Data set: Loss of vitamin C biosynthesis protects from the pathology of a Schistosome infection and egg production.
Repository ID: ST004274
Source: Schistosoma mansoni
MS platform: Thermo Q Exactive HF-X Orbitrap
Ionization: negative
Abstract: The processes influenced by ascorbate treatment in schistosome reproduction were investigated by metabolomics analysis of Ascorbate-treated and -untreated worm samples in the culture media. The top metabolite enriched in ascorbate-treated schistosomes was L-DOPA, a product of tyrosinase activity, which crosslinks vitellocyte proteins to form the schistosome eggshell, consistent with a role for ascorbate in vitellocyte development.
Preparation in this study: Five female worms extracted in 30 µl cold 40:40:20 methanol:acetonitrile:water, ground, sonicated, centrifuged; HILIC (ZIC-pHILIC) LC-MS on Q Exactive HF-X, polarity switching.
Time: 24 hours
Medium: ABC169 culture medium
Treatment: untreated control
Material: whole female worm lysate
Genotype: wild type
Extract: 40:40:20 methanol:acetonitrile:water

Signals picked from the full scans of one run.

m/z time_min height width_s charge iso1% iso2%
288.988 11.00 1.1e5 10 - - -
165.021 11.02 4.4e5 5 - - -
192.026 11.02 3.5e5 11 - - -
310.979 11.02 2.3e5 20 - - -
191.041 11.02 1.8e5 11 - - -
190.999 11.02 1.8e5 8 - - -
228.976 11.02 1.7e5 16 - - -
255.159 11.02 1.5e5 31 - - -
442.984 11.02 1.3e5 9 - - -
276.932 11.02 1.2e5 14 - - -
191.070 11.04 1.3e6 9 - - -
295.004 11.04 2.2e5 17 - - -
138.020 11.04 1.5e5 36 - - -
140.035 11.04 1.5e5 23 - - -
172.106 11.04 1.0e5 43 - - -
191.036 11.06 1.8e5 11 - - -
166.023 11.08 2.9e6 8 - - -
165.059 11.08 4.4e5 18 - - -
283.353 11.08 1.0e5 16 - - -
101.061 11.10 1.8e6 15 - - -
371.538 11.10 3.3e5 14 2 26 -
255.309 11.10 1.7e5 17 - - -
168.989 11.11 1.7e6 147 1 5 -
285.155 11.11 1.2e5 10 - - -
255.241 11.11 1.1e5 6 - - -
241.012 11.13 2.9e5 16 - - -
213.086 11.13 2.2e5 24 - - -
72.993 11.13 1.3e5 18 - - -
122.025 11.15 3.3e5 259 - - -
744.084 11.15 2.2e5 12 - - -
189.041 11.15 1.2e5 16 - - -
165.015 11.17 3.0e5 12 - - -
77.040 11.17 1.2e5 8 - - -
327.181 11.19 1.3e5 46 - - -
173.009 11.21 2.7e6 7 1 5 -
129.019 11.21 1.0e6 30 - - -
458.948 11.21 1.1e5 15 - - -
162.893 11.23 3.5e5 12 - - -
156.895 11.23 2.1e5 10 - - -
161.894 11.23 1.9e5 9 - - -
309.171 11.23 1.5e5 36 - - -
237.125 11.23 1.4e5 38 - - -
238.109 11.23 1.4e5 23 - - -
179.014 11.25 1.6e6 51 - - -
237.871 11.25 5.2e5 12 - - -
164.979 11.25 4.0e5 6 - - -
160.893 11.25 3.1e5 9 - - -
242.873 11.25 2.7e5 12 - - -
236.870 11.25 2.5e5 14 - - -
159.894 11.25 2.5e5 13 - - -
475.168 11.25 2.1e5 13 - - -
158.893 11.25 1.2e5 9 - - -
360.971 11.27 9.3e5 14 1 8 -
191.022 11.27 8.7e5 28 - - -
240.871 11.27 7.2e5 9 - - -
238.870 11.27 4.3e5 12 - - -
234.872 11.27 4.0e5 9 - - -
376.945 11.27 3.6e5 15 - - -
239.871 11.27 2.2e5 14 - - -
164.895 11.27 2.0e5 8 - - -
119.011 11.27 1.6e5 42 - - -
255.226 11.27 1.4e5 22 - - -
255.241 11.27 1.2e5 7 - - -
256.236 11.29 3.0e6 270 - - -
101.061 11.29 1.9e6 36 - - -
118.992 11.29 1.1e5 73 - - -
165.015 11.31 2.4e5 9 - - -
165.059 11.33 4.6e5 7 - - -
263.041 11.33 1.2e5 12 - - -
194.906 11.35 2.6e6 9 - - -
165.023 11.35 3.3e5 48 - - -
175.025 11.35 1.4e5 13 - - -
101.024 11.36 1.5e6 28 - - -
94.993 11.36 1.6e5 20 - - -
376.100 11.36 1.1e5 10 - - -
255.157 11.38 1.7e5 44 - - -
329.030 11.38 1.1e5 63 - - -
116.928 11.40 2.4e6 13 - - -
165.015 11.40 4.2e5 18 - - -
368.999 11.40 2.8e5 17 - - -
255.225 11.40 1.4e5 40 - - -
164.980 11.44 5.4e5 18 1 10 -
121.005 11.44 1.6e5 43 - - -
485.199 11.46 1.2e6 20 1 20 -
225.390 11.48 1.3e5 25 - - -
336.899 11.48 1.2e5 39 - - -
625.956 11.50 1.4e5 12 - - -
565.947 11.52 1.6e5 14 - - -
255.307 11.52 1.3e5 20 - - -
78.959 11.54 8.4e5 16 - - -
202.943 11.54 4.1e5 32 - - -
372.971 11.54 3.7e5 15 - - -
174.992 11.54 2.8e5 18 - - -
229.954 11.54 2.4e5 23 - - -
559.940 11.54 2.2e5 13 - - -
191.070 11.54 2.0e5 20 - - -
204.939 11.54 1.9e5 16 - - -
190.972 11.54 1.7e5 8 - - -
194.910 11.54 1.2e5 12 - - -
231.950 11.54 1.2e5 24 - - -
271.473 11.56 1.5e6 12 - - -
442.017 11.56 1.4e6 13 1 12 -
301.483 11.56 1.1e6 14 2 30 -
603.973 11.56 5.1e5 13 1 30 -
116.035 11.56 2.1e5 224 - - -
272.472 11.56 1.8e5 12 - - -
565.935 11.56 1.4e5 9 - - -
581.921 11.56 1.4e5 14 - - -
132.982 11.56 1.3e5 22 - - -
260.488 11.56 1.0e5 12 - - -
156.005 11.58 1.5e5 28 - - -
543.952 11.60 5.3e5 13 1 33 11
323.146 11.60 2.6e5 20 - - -
316.890 11.60 1.6e5 13 - - -
144.975 11.60 1.2e5 68 - - -
463.986 11.60 1.1e5 13 - - -
543.965 11.61 5.3e5 13 1 10 -
271.974 11.61 2.1e5 13 - - -
641.929 11.61 9.9e4 15 - - -
165.059 11.63 3.8e5 20 - - -
155.004 11.63 3.3e5 22 - - -
119.059 11.63 1.6e5 15 - - -
302.482 11.63 1.6e5 15 - - -
663.912 11.63 1.1e5 15 - - -
194.956 11.63 1.0e5 14 - - -
94.993 11.67 1.9e5 14 - - -
179.014 11.69 2.1e6 27 - - -
156.991 11.69 1.6e6 10 - - -
164.980 11.69 4.9e5 8 - - -
135.895 11.69 2.8e5 25 - - -
158.970 11.69 1.5e5 33 - - -
216.854 11.69 1.4e5 18 - - -
165.031 11.69 1.1e5 12 - - -
101.024 11.71 1.6e6 16 - - -
192.911 11.71 6.7e5 24 - - -
196.903 11.71 2.8e5 23 - - -
147.030 11.71 2.4e5 27 - - -
196.910 11.71 1.8e5 24 - - -
184.984 11.73 2.2e5 135 - - -
176.895 11.75 1.0e5 22 - - -
117.929 11.77 7.6e5 28 1 8 -
114.934 11.77 3.2e5 23 - - -
246.981 11.79 1.2e5 25 - - -
289.010 11.79 1.0e5 10 - - -
491.163 11.81 2.8e5 10 - - -
350.861 11.81 1.4e5 25 - - -
376.114 11.81 1.1e5 8 - - -
134.895 11.83 3.1e6 6 - - -
272.883 11.83 1.9e6 23 - - -
136.892 11.83 1.1e6 22 - - -
165.059 11.83 4.6e5 10 1 10 -
579.027 11.83 4.5e5 10 1 15 -
264.945 11.83 3.4e5 22 - - -
172.830 11.83 1.8e5 20 - - -
132.900 11.83 1.6e5 14 - - -
270.889 11.83 1.2e5 20 - - -
137.892 11.83 1.1e5 9 - - -
179.014 11.85 2.2e6 10 - - -
195.906 11.85 2.0e6 23 - - -
273.883 11.85 4.6e5 22 - - -
170.833 11.85 3.8e5 23 - - -
165.015 11.85 3.5e5 20 - - -
168.836 11.85 2.4e5 22 - - -
274.880 11.85 1.7e5 20 - - -
191.023 11.85 1.6e5 20 - - -
255.237 11.88 4.5e5 7 - - -
73.029 11.90 3.1e5 26 - - -
262.955 11.90 1.5e5 23 - - -
210.932 11.92 2.7e5 22 - - -
165.023 11.94 2.9e5 17 - - -
390.115 11.94 1.1e5 13 - - -
208.935 11.96 6.4e5 31 - - -
165.015 11.96 2.8e5 9 - - -
128.035 11.98 2.0e6 6 - - -
101.024 11.98 1.5e6 10 - - -
94.981 12.00 1.9e6 6 - - -
101.061 12.02 1.8e6 9 - - -
255.309 12.04 1.7e5 40 - - -
255.225 12.04 1.3e5 10 - - -
94.981 12.06 2.1e6 8 - - -
156.991 12.06 1.6e6 8 - - -
388.945 12.08 1.9e5 16 - - -
77.040 12.08 1.2e5 9 - - -
230.076 12.08 1.1e5 7 - - -
154.062 12.10 2.6e6 26 1 6 4
203.057 12.10 3.2e5 21 - - -
169.098 12.10 1.5e5 23 - - -
185.091 12.11 2.4e5 15 - - -
243.075 12.11 2.2e5 18 - - -
319.063 12.11 1.9e5 15 - - -
117.929 12.13 1.2e6 7 1 11 -
313.186 12.13 1.1e6 21 1 13 -
145.065 12.13 3.6e5 16 - - -
224.166 12.13 2.5e5 80 - - -
146.095 12.13 2.1e5 14 - - -
145.094 12.13 1.9e5 16 - - -
194.856 12.13 1.9e5 14 - - -
145.095 12.13 1.7e5 11 - - -
171.139 12.13 1.5e5 21 - - -
227.101 12.15 6.7e5 31 - - -
194.956 12.15 2.3e5 18 - - -
225.390 12.15 1.6e5 31 - - -
201.034 12.15 1.2e5 11 - - -
205.054 12.15 1.2e5 21 - - -
457.020 12.15 1.0e5 21 - - -
176.895 12.15 1.0e5 8 - - -
179.014 12.17 2.8e6 15 - - -
191.020 12.17 2.2e6 33 - - -
115.921 12.17 9.6e5 11 1 11 -
192.911 12.17 8.8e5 27 - - -
165.015 12.17 2.6e5 13 - - -
196.905 12.17 2.5e5 22 - - -
137.892 12.17 1.8e5 13 - - -
132.923 12.17 1.7e5 18 - - -
180.067 12.17 1.5e5 16 - - -
137.996 12.17 1.4e5 22 - - -
112.052 12.17 1.1e5 33 - - -
101.061 12.19 1.7e6 13 - - -
245.023 12.19 2.8e5 15 - - -
253.988 12.19 2.6e5 13 - - -
99.926 12.19 2.4e5 24 - - -
194.957 12.19 2.0e5 11 - - -
216.854 12.19 1.4e5 11 - - -
156.991 12.21 1.7e6 14 - - -
194.901 12.21 1.4e5 16 - - -
316.890 12.21 1.3e5 19 - - -
136.892 12.23 1.7e6 19 - - -
196.903 12.23 3.8e5 23 - - -
132.900 12.23 2.9e5 14 - - -
98.967 12.23 1.4e5 39 - - -
173.082 12.23 1.0e5 22 - - -
195.906 12.25 2.8e6 24 1 10 4
114.934 12.25 6.5e5 22 - - -
165.022 12.25 4.2e5 8 - - -
116.930 12.25 2.6e5 13 - - -
350.861 12.25 1.2e5 26 - - -
272.883 12.27 2.0e6 25 - - -
145.100 12.27 5.5e5 8 - - -
135.895 12.27 5.0e5 19 - - -
273.883 12.27 3.8e5 30 - - -
116.905 12.27 1.9e5 22 - - -
158.939 12.27 1.5e5 17 - - -
73.029 12.29 3.5e5 140 - - -
158.989 12.29 1.8e5 167 - - -
274.880 12.30 1.3e5 22 - - -
194.909 12.32 4.4e5 13 - - -
165.059 12.32 4.3e5 19 - - -
119.059 12.32 1.8e5 53 - - -
270.102 12.36 6.5e5 408 - - -
94.993 12.36 2.6e5 6 - - -
264.945 12.36 1.7e5 22 - - -
179.014 12.38 3.1e6 14 - - -
164.979 12.38 4.9e5 10 - - -
165.015 12.38 3.7e5 10 - - -
145.051 12.38 1.4e5 31 - - -
255.237 12.40 5.4e5 24 - - -
194.957 12.42 1.1e5 18 - - -
280.983 12.42 1.0e5 7 - - -
101.061 12.44 1.8e6 25 - - -
155.004 12.44 3.4e5 53 - - -
145.131 12.44 1.3e5 14 - - -
153.030 12.44 1.2e5 40 - - -
341.192 12.48 3.7e5 16 - - -
112.937 12.50 4.3e5 9 - - -
231.063 12.50 3.0e5 24 - - -
173.957 12.50 2.1e5 136 - - -
271.081 12.50 1.9e5 23 - - -
165.058 12.51 4.9e5 13 - - -
173.146 12.51 1.5e5 11 - - -
121.031 12.53 6.9e5 10 - - -
94.993 12.53 2.5e5 17 - - -
485.026 12.53 1.6e5 11 - - -
121.054 12.53 1.4e5 31 - - -
173.109 12.53 1.1e5 17 - - -
131.082 12.55 3.1e6 19 - - -
165.015 12.55 3.0e5 30 - - -
156.078 12.55 2.9e5 16 - - -
194.910 12.55 2.1e5 16 - - -
178.060 12.55 1.8e5 22 - - -
369.198 12.57 6.2e5 15 1 15 -
154.947 12.57 4.3e5 173 - - -
76.970 12.57 1.8e5 36 - - -
225.389 12.57 1.5e5 26 - - -
255.225 12.57 1.3e5 11 - - -
337.111 12.57 1.2e5 28 - - -
385.172 12.57 1.1e5 7 - - -
255.108 12.61 1.0e6 28 1 8 -
195.086 12.61 2.1e5 21 - - -
293.063 12.61 1.9e5 18 - - -
132.086 12.61 1.7e5 19 - - -
255.241 12.61 1.3e5 49 - - -
185.155 12.61 1.2e5 9 - - -
233.060 12.61 1.1e5 25 - - -
128.035 12.63 1.8e6 8 - - -
156.991 12.63 1.7e6 6 - - -
173.062 12.63 1.4e5 15 - - -
154.065 12.63 1.4e5 8 - - -
277.090 12.63 1.3e5 25 - - -
164.980 12.65 4.6e5 30 - - -
165.060 12.65 3.6e5 7 - - -
174.101 12.65 1.8e5 19 - - -
119.037 12.65 1.1e5 8 - - -
165.016 12.67 3.5e5 15 - - -
119.059 12.67 1.9e5 19 - - -
119.011 12.67 1.5e5 16 - - -
173.147 12.67 1.1e5 9 - - -
101.024 12.69 1.5e6 19 - - -
170.997 12.69 1.2e5 43 - - -
119.036 12.71 2.7e5 9 - - -
237.092 12.71 2.0e5 7 - - -
255.225 12.71 1.5e5 44 - - -
255.158 12.72 1.5e5 21 - - -
101.061 12.74 1.7e6 15 - - -
88.040 12.74 1.6e6 29 - - -
110.025 12.74 1.1e5 139 - - -
156.991 12.76 1.6e6 8 - - -
131.083 12.76 1.4e6 5 - - -
119.036 12.76 3.6e5 7 - - -
119.011 12.80 1.5e5 9 - - -
156.991 12.82 1.7e6 15 - - -
165.057 12.82 2.2e5 5 - - -
235.954 12.82 1.3e5 74 - - -
155.004 12.84 2.6e5 35 - - -
126.056 12.84 1.3e5 71 - - -
221.025 12.86 2.9e6 83 - - -
172.958 12.86 1.7e6 116 - - -
101.024 12.86 1.6e6 22 - - -
137.003 12.86 1.2e6 78 - - -
142.996 12.86 1.7e5 114 - - -
174.955 12.86 1.6e5 39 - - -
264.945 12.86 1.2e5 9 - - -
121.055 12.86 1.1e5 24 - - -
77.040 12.86 1.0e5 15 - - -
165.006 12.90 1.0e5 7 - - -
114.056 12.92 1.4e6 74 - - -
137.003 12.95 1.3e6 6 - - -
89.026 12.99 2.3e5 10 - - -
255.159 12.99 1.2e5 16 - - -
165.059 13.01 4.5e5 24 - - -
137.003 13.03 1.3e6 7 - - -
94.993 13.05 3.3e5 10 - - -
116.928 13.07 3.2e6 5 - - -
101.061 13.09 1.8e6 16 - - -
262.955 13.09 1.4e5 103 - - -
94.981 13.11 2.1e6 21 - - -
94.994 13.11 3.0e5 6 - - -
255.225 13.11 1.2e5 16 - - -
116.928 13.13 2.8e6 13 - - -
181.009 13.13 2.2e5 111 - - -
280.983 13.13 2.1e5 6 - - -
184.984 13.13 1.9e5 86 - - -
344.979 13.13 1.3e5 9 - - -
221.025 13.17 3.1e6 14 - - -
165.023 13.19 3.1e5 68 - - -
166.023 13.20 2.8e6 8 - - -
164.980 13.20 4.3e5 17 1 9 -
154.960 13.20 2.3e5 69 - - -
100.986 13.20 1.4e5 137 - - -
121.005 13.20 1.4e5 93 - - -
225.388 13.24 1.2e5 23 - - -
128.035 13.28 1.9e6 16 - - -
101.024 13.28 1.5e6 14 - - -
165.015 13.28 2.5e5 17 - - -
180.017 13.28 1.9e5 56 - - -
116.972 13.30 2.1e5 101 - - -
101.061 13.32 1.8e6 8 - - -
165.022 13.32 3.9e5 8 - - -
232.925 13.32 2.2e5 121 - - -
155.004 13.34 2.5e5 34 - - -
165.059 13.36 3.9e5 16 - - -
165.015 13.36 2.8e5 7 - - -
166.023 13.38 3.0e6 14 - - -
209.934 13.38 1.6e5 23 - - -
94.994 13.40 3.2e5 5 - - -
194.910 13.40 1.1e5 29 - - -
94.981 13.44 2.1e6 7 - - -
165.015 13.44 2.8e5 15 - - -
255.225 13.44 1.2e5 17 - - -
164.979 13.46 3.5e5 12 - - -
116.928 13.47 2.3e6 5 - - -
156.991 13.47 1.8e6 38 - - -
137.003 13.53 1.5e6 22 - - -
142.020 13.53 2.4e5 272 - - -
168.989 13.55 1.1e6 14 - - -
168.836 13.55 4.2e5 84 - - -
94.993 13.59 3.3e5 9 - - -
101.024 13.61 1.4e6 19 - - -
165.058 13.61 4.4e5 35 - - -
101.061 13.63 1.7e6 10 - - -
165.057 13.63 1.6e5 9 - - -
94.981 13.67 2.0e6 7 - - -
165.015 13.67 2.8e5 15 - - -
180.017 13.67 2.4e5 69 - - -
370.881 13.69 1.9e5 106 - - -
255.225 13.69 1.5e5 20 - - -
220.945 13.69 1.3e5 58 - - -
94.994 13.71 2.7e5 5 - - -
246.981 13.71 1.3e5 55 - - -
334.969 13.73 1.1e5 84 - - -
170.833 13.74 6.8e5 76 - - -
